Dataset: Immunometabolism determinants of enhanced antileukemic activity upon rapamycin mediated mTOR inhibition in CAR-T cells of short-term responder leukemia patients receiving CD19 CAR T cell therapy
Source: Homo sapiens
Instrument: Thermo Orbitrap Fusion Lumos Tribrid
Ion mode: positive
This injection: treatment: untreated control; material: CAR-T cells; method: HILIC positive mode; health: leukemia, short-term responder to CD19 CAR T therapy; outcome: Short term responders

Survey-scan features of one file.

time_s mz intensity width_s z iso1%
84 295.2268 1.3e5 4 - -
84 121.9661 1.2e6 3 - -
84 570.4577 1.6e5 9 - -
84 387.3107 1.5e5 4 - -
84 386.3264 1.5e5 9 - -
85 438.3790 3.0e5 23 - -
85 413.2535 1.9e5 5 - -
85 388.1968 1.7e5 9 - -
85 112.0505 1.5e5 7 - -
85 335.2948 1.5e5 24 - -
86 297.1336 2.1e5 9 - -
86 437.3739 2.0e5 6 - -
86 424.3636 1.6e5 31 - -
86 610.1847 1.4e5 6 - -
86 270.2793 1.4e5 15 - -
86 256.2637 1.5e5 21 - -
86 216.1959 1.5e5 8 - -
86 368.3158 1.4e5 11 - -
87 355.0700 4.9e5 77 - -
87 454.4257 4.2e5 14 1 33
87 137.0651 1.9e5 75 - -
87 665.4607 1.4e5 33 - -
88 100.0756 7.3e5 8 - -
88 123.0551 9.2e5 2 - -
88 371.1012 7.3e5 143 1 32
88 299.0620 1.7e5 21 - -
88 452.3947 1.5e5 18 - -
89 139.1229 8.3e5 4 - -
90 121.9661 1.1e6 3 - -
90 526.4311 2.2e5 11 - -
90 220.1697 2.1e5 22 - -
90 429.0887 2.0e5 26 - -
90 426.3944 1.9e5 10 - -
90 102.1308 3.9e5 10 - -
90 227.1837 2.5e5 10 - -
90 394.1554 2.4e5 6 - -
90 173.0784 1.9e5 12 - -
90 137.0710 1.3e5 25 - -
91 123.9643 8.5e5 17 - -
91 105.9535 7.7e5 8 - -
91 145.9792 5.0e5 17 - -
91 185.9587 3.7e5 14 - -
91 147.9774 2.0e5 5 - -
91 127.1230 1.8e5 17 - -
91 703.5432 1.5e5 18 - -
91 123.0916 1.6e5 17 - -
91 218.1541 1.4e5 26 - -
92 292.2273 1.5e5 6 - -
92 121.0841 6.0e5 6 - -
92 156.1383 3.3e5 7 - -
92 116.1069 3.2e5 24 - -
92 128.1069 2.8e5 6 - -
92 251.1853 2.6e5 27 - -
92 142.1227 2.1e5 11 - -
93 139.1229 8.5e5 18 - -
93 198.1278 3.1e5 6 - -
93 193.0063 1.5e5 23 - -
94 227.0095 1.4e5 20 - -
95 228.1596 2.1e5 5 - -
95 310.2016 3.5e5 73 - -
95 248.0591 2.1e5 29 - -
95 445.1203 1.7e5 41 - -
95 209.1172 1.4e5 21 - -
96 339.3452 9.1e5 25 - -
96 276.1959 3.3e5 16 - -
96 330.2641 2.8e5 24 - -
96 123.1168 2.4e5 24 - -
96 297.2427 2.0e5 7 - -
96 139.0754 1.9e5 17 - -
96 297.0828 1.8e5 9 - -
96 195.1379 1.6e5 17 - -
96 151.1117 1.6e5 13 - -
96 232.9982 1.6e5 5 - -
96 293.1750 1.6e5 20 - -
96 663.4539 1.2e6 245 - -
96 250.0253 5.2e5 214 - -
96 311.1856 4.6e5 6 1 22
96 655.3158 3.4e5 3 - -
96 297.1335 2.9e5 5 - -
96 628.1949 2.3e5 26 1 65
96 272.1504 2.2e5 20 - -
96 137.0961 2.1e5 18 - -
96 136.1121 2.0e5 8 - -
96 154.1226 1.7e5 11 - -
96 353.3244 1.7e5 25 - -
96 153.0910 1.6e5 66 - -
96 388.3423 1.5e5 4 - -
96 179.1068 1.5e5 22 - -
96 702.2135 1.5e5 29 1 64
96 251.9750 1.5e5 9 - -
96 183.1017 1.5e5 18 - -
96 309.2062 1.4e5 8 - -
96 193.1224 1.4e5 21 - -
96 267.1591 1.4e5 15 - -
96 267.1956 1.4e5 4 - -
97 166.0975 1.5e6 9 1 8
97 294.2066 5.8e5 10 1 18
97 97.0648 5.1e5 67 - -
97 105.0698 2.1e5 21 - -
97 554.1759 2.0e5 26 - -
97 109.0648 1.9e5 28 - -
97 318.1913 1.7e5 23 - -
97 155.1066 1.6e5 15 - -
97 269.2113 1.5e5 13 - -
97 274.1651 1.4e5 19 - -
98 100.0757 9.4e5 10 - -
98 165.1134 8.3e5 6 - -
98 207.1240 4.2e5 23 - -
98 279.0935 3.5e5 20 - -
98 121.1012 2.3e5 19 - -
98 169.0859 2.1e5 13 - -
98 210.1125 1.9e5 6 - -
98 115.0753 1.9e5 186 - -
98 79.0416 1.8e5 24 - -
98 311.2695 1.8e5 4 - -
98 325.2221 1.7e5 6 - -
98 336.2019 1.7e5 60 - -
98 279.2320 1.7e5 6 - -
98 141.0910 1.5e5 29 - -
98 214.1438 1.5e5 9 - -
98 426.2336 1.5e5 4 - -
98 254.1751 1.5e5 14 - -
98 180.1020 1.5e5 81 - -
98 123.0804 7.7e5 29 - -
98 118.0651 3.8e5 25 - -
98 102.0549 3.2e5 3 - -
98 99.0440 1.9e5 38 - -
98 512.4156 1.8e5 6 - -
98 152.1070 1.5e5 16 - -
98 168.1132 1.5e5 3 - -
98 334.1862 1.4e5 18 - -
98 113.0597 1.4e5 12 - -
98 237.1123 1.3e5 16 - -
99 453.3691 1.2e6 3 1 28
99 124.0586 9.9e5 11 - -
99 91.0542 3.7e5 22 - -
99 387.2895 3.5e5 4 - -
99 429.1907 2.6e5 3 - -
99 363.2896 2.5e5 8 - -
99 361.2737 2.5e5 7 - -
99 210.1853 2.3e5 6 - -
99 389.3052 2.3e5 5 - -
99 386.2760 2.2e5 5 - -
99 439.3532 2.1e5 3 - -
99 366.3002 1.8e5 4 - -
99 169.0971 1.8e5 8 - -
99 394.3528 1.7e5 27 - -
99 212.1281 1.5e5 8 - -
99 153.1022 1.4e5 4 - -
99 227.2119 1.4e5 18 - -
99 371.2277 1.3e5 23 - -
99 196.0717 1.3e5 2 - -
99 385.2737 4.3e5 4 - -
99 257.2224 4.1e5 2 - -
99 469.3637 4.1e5 3 - -
99 95.0855 3.9e5 21 - -
99 198.1852 3.6e5 6 - -
99 111.0804 2.6e5 28 - -
99 180.1747 2.2e5 3 - -
99 474.3275 2.1e5 3 - -
99 254.2480 2.1e5 13 - -
99 123.0589 1.8e5 9 - -
99 430.3009 1.6e5 2 - -
99 270.2428 1.6e5 27 - -
99 321.3155 1.4e5 25 - -
100 103.9553 1.6e6 12 - -
100 130.1590 1.6e6 10 - -
100 144.9875 7.5e5 5 - -
100 144.9852 6.0e5 4 - -
100 144.9888 4.6e5 10 - -
100 146.9834 2.7e5 5 - -
100 144.9910 2.5e5 3 - -
100 328.2334 1.6e5 3 - -
100 254.2116 1.1e6 5 1 15
100 272.2222 7.8e5 5 1 20
100 212.1645 6.0e5 8 - -
100 372.2593 2.7e5 3 - -
101 243.2069 3.6e5 3 - -
101 230.1752 3.5e5 9 - -
101 327.2016 2.3e5 12 - -
101 163.1481 1.4e5 6 - -
102 121.9661 1.5e6 7 - -
102 518.3538 2.0e5 3 - -
102 728.5588 1.4e5 13 - -
102 692.5236 1.4e5 28 - -
103 283.1753 4.3e5 34 - -
103 416.2858 2.6e5 5 - -
103 426.3946 1.3e5 8 - -
103 300.2020 5.3e5 33 - -
103 196.0968 1.5e5 3 - -
103 365.3052 1.4e5 12 - -
103 717.5263 1.3e5 8 - -
104 344.2280 5.7e5 35 1 20
104 258.2065 3.8e5 5 - -
104 97.0396 3.4e5 4 - -
104 690.5074 1.6e5 25 1 46
104 690.5419 1.5e5 12 - -
104 256.1910 1.4e5 11 - -
104 706.5386 1.4e6 21 1 45
104 240.1960 2.8e5 5 - -
104 772.5843 2.4e5 8 - -
104 373.0983 1.4e5 63 - -
104 578.5227 1.3e5 23 - -
105 339.2895 1.1e6 11 1 24
105 692.5592 3.1e5 21 - -
105 314.2176 1.9e5 3 - -
106 701.5598 2.0e5 29 - -
106 251.9750 1.8e5 5 - -
106 460.3119 1.7e5 4 - -
106 312.3628 1.5e5 13 - -
106 247.9805 1.5e5 3 - -
106 80.0205 1.4e5 7 - -
107 81.0447 7.5e5 39 - -
107 337.2739 1.5e5 12 - -
107 167.1542 1.4e5 5 - -
107 773.5870 1.4e5 16 - -
107 121.9661 1.3e6 6 - -
108 289.0075 3.2e5 5 - -
109 299.1492 2.3e5 6 - -
109 244.2273 1.5e5 10 - -
109 212.1492 1.9e5 5 - -
110 217.1047 5.4e5 5 - -
110 89.0709 3.1e5 4 - -
110 181.1587 2.1e5 6 - -
110 227.1644 1.7e5 7 - -
110 245.1748 1.7e5 7 - -
110 133.0858 3.0e5 5 - -
110 107.0855 2.1e5 46 - -
110 358.2436 2.0e5 4 - -
110 413.1504 2.0e5 8 - -
110 81.0698 1.9e5 36 - -
110 795.5718 1.4e5 10 - -
111 168.1230 1.2e6 5 - -
111 394.1556 1.2e6 6 1 26
111 198.1852 1.1e6 6 1 16
111 173.0785 1.1e6 5 - -
111 266.1729 6.8e5 5 - -
111 180.1747 5.9e5 5 - -
111 208.1696 4.1e5 41 - -
111 89.0596 6.2e5 5 - -
111 209.1536 2.5e5 6 - -
112 139.1229 8.0e5 4 - -
112 163.1481 2.4e5 7 - -
113 121.9662 1.4e6 5 - -
113 124.0521 1.3e6 3 - -
113 162.0087 3.3e5 11 - -
113 703.5438 1.3e5 5 - -
113 119.0603 7.4e5 5 - -
113 179.0353 3.9e5 5 - -
113 96.0443 3.2e5 6 - -
114 181.0334 1.8e5 5 - -
114 785.5013 1.4e5 5 - -
114 256.1755 5.8e5 6 - -
114 678.5068 2.0e5 19 - -
114 402.2700 1.9e5 5 - -
115 647.4589 7.1e5 185 - -
115 102.1306 6.1e5 30 - -
115 261.1311 2.1e5 6 - -
115 200.1453 1.4e5 3 - -
115 254.0180 3.2e5 195 - -
116 531.4079 1.8e5 55 - -
116 258.2794 1.4e5 12 - -
117 106.0862 3.3e5 53 - -
117 169.9660 1.7e5 10 - -
117 304.1759 1.3e5 14 - -
118 203.2199 1.5e5 11 - -
118 284.3314 1.4e5 20 - -
118 266.9252 3.2e5 37 - -
118 184.1697 2.9e5 7 - -
118 146.9869 1.8e5 6 - -
118 166.1590 1.5e5 7 - -
118 446.2960 1.5e5 6 - -
119 230.1753 1.5e6 7 1 16
119 300.2020 1.2e6 7 1 13
119 453.3690 1.2e6 6 1 27
119 283.1753 9.3e5 5 1 18
119 144.9879 4.7e5 11 - -
119 244.2637 1.4e5 42 - -
120 380.1399 3.2e5 5 - -
120 146.9834 1.8e5 20 - -
120 256.2636 1.6e5 96 - -
120 252.1575 1.5e5 7 - -
121 632.6333 1.4e5 6 - -
121 139.1229 8.0e5 6 - -
122 148.0968 5.9e5 48 - -
122 810.6816 1.3e6 5 1 51
122 630.6187 4.2e5 4 1 52
122 792.6713 4.2e5 5 1 59
123 280.1907 1.5e5 36 - -
123 212.9915 1.4e5 24 - -
123 784.6655 4.0e5 5 1 48
123 206.1388 3.6e5 6 - -
123 782.6498 1.6e5 6 - -
123 254.2479 1.6e5 10 - -
124 247.0939 3.9e5 82 - -
125 604.6026 1.4e5 5 - -
125 344.2279 1.6e6 6 1 16
125 327.2016 5.1e5 6 - -
125 256.1908 1.9e5 8 - -
126 79.0212 1.1e6 4 - -
126 139.1229 8.2e5 8 - -
126 702.5874 3.1e5 5 - -
126 439.3533 2.9e5 6 - -
126 540.5352 2.2e5 5 - -
126 210.1853 1.7e5 13 - -
126 238.1803 1.6e5 12 - -
126 121.9661 1.3e6 8 - -
126 153.1386 1.4e5 16 - -
127 144.9886 5.4e5 13 - -
127 146.9871 2.2e5 31 - -
128 97.0760 6.8e5 30 - -
128 228.2324 3.4e5 195 - -
128 299.1492 2.6e5 7 - -
128 135.0804 2.2e5 8 - -
128 297.0827 1.8e5 33 - -
128 227.1755 1.7e5 12 - -
128 321.1312 1.5e5 6 - -
128 790.6229 1.3e5 16 - -
128 81.0447 7.5e5 9 - -
128 371.2277 2.6e5 7 - -
128 728.6033 2.4e5 5 - -
128 150.0549 2.4e5 10 - -
128 165.0758 1.4e5 7 - -
129 99.0553 2.8e5 99 - -
130 388.2543 1.4e6 6 1 18
130 96.0443 1.7e5 11 - -
130 137.0709 1.5e5 15 - -
130 121.9661 1.3e6 5 - -
130 664.4573 5.5e5 237 - -
131 168.0655 4.2e5 10 - -
131 165.9829 2.0e5 13 - -
131 502.4984 1.5e5 7 - -
132 520.5090 1.4e6 5 1 41
132 316.3212 4.6e5 6 - -
132 682.5618 1.3e6 5 1 51
132 264.2686 3.1e5 6 - -
132 722.5537 1.5e5 5 - -
132 578.5224 1.3e5 5 - -
133 198.1489 6.1e5 10 - -
133 754.5721 2.1e5 38 - -
133 538.5197 2.1e5 5 - -
133 496.4212 1.4e5 10 - -
133 227.0094 1.3e5 49 - -
133 102.1218 1.3e5 8 - -
133 216.1595 2.7e5 8 - -
134 399.2509 2.5e5 20 - -
135 432.2805 1.1e6 7 1 23
135 144.9884 3.8e5 9 - -
135 415.2539 1.4e5 7 - -
136 288.2899 1.3e6 7 1 19
136 144.9875 3.8e5 20 - -
136 121.9661 1.3e6 3 - -
136 253.0205 1.0e6 212 - -
137 397.9632 2.1e5 24 - -
137 139.1230 8.8e5 3 - -
137 81.0447 7.8e5 21 - -
137 230.0041 2.5e5 19 - -
139 199.1805 1.8e5 76 - -
139 476.3065 7.1e5 8 - -
139 208.9987 2.1e5 69 - -
140 121.9661 1.1e6 5 - -
140 139.1229 7.5e5 3 - -
140 121.0841 2.9e5 20 - -
140 104.9922 2.5e5 4 - -
140 187.9569 2.2e5 2 - -
140 212.1281 1.6e5 13 - -
141 477.3102 2.1e5 6 - -
142 452.3949 1.5e5 42 - -
142 254.0242 1.5e5 11 - -
143 100.0756 7.1e5 7 - -
144 144.9882 3.0e5 20 - -
144 148.0967 5.3e5 6 - -
144 520.3329 4.7e5 8 1 29
145 293.2225 1.4e5 30 - -
145 218.1541 1.5e5 73 - -
145 102.0550 1.4e5 27 - -
146 110.0600 1.3e5 157 - -
146 548.3275 1.3e5 31 - -
147 554.1758 1.8e5 57 - -
149 214.9875 1.8e5 25 - -
149 144.9887 3.5e5 28 - -
151 156.1131 6.7e5 48 - -
152 100.0757 7.1e5 13 - -
152 276.1959 3.3e5 34 - -
152 564.3589 3.3e5 7 - -
152 174.1489 1.1e6 19 - -
152 97.0760 7.2e5 3 - -
152 277.1911 4.3e5 111 - -
152 806.5530 1.4e5 10 - -
153 121.9661 1.3e6 4 - -
153 214.1419 1.8e5 11 - -
153 139.1230 8.5e5 16 - -
153 102.1313 4.5e5 19 - -
153 165.0911 1.3e5 82 - -
154 805.5484 2.3e5 20 - -
154 610.1843 1.4e5 45 - -
155 124.0869 7.0e5 2 - -
155 100.1121 1.3e5 37 - -
155 97.0760 6.9e5 3 - -
156 326.3783 2.8e5 6 - -
